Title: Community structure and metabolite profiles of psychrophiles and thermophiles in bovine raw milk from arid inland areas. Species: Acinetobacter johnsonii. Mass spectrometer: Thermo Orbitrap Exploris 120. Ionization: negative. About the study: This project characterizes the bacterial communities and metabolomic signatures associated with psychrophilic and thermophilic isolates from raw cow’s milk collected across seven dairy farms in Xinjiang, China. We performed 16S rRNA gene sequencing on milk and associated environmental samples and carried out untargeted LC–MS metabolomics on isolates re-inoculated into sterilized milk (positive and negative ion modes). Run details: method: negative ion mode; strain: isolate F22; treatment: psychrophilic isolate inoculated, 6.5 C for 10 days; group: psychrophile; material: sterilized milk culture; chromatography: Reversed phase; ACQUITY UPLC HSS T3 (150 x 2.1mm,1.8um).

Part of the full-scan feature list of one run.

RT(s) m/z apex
300 238.084 1.2e4
300 279.161 1.1e4
300 131.091 1.1e4
300 418.896 1.0e4
300 129.056 1.0e5
300 118.927 8.0e4
300 267.161 1.5e4
300 185.119 9.6e3
301 542.300 5.2e4
301 297.163 2.7e4
301 716.525 1.0e4
301 259.000 9.6e3
301 388.920 3.6e4
301 297.208 1.6e4
301 287.224 1.5e4
301 142.999 1.3e4
301 471.041 1.2e4
301 274.881 4.6e4
301 386.923 2.5e4
301 333.114 2.0e4
301 390.917 1.9e4
301 166.051 1.5e4
302 779.148 3.9e4
302 291.161 2.7e4
302 381.175 2.1e4
302 309.208 2.1e4
302 102.934 1.3e4
302 235.996 1.3e4
302 271.121 1.0e4
302 350.898 1.3e5
302 348.901 1.1e5
302 469.366 1.7e4
302 483.207 1.6e4
302 198.955 1.2e4
302 466.030 9.9e3
302 283.138 6.3e4
302 335.224 1.5e4
302 298.248 1.4e4
302 354.892 1.4e4
303 494.971 2.7e4
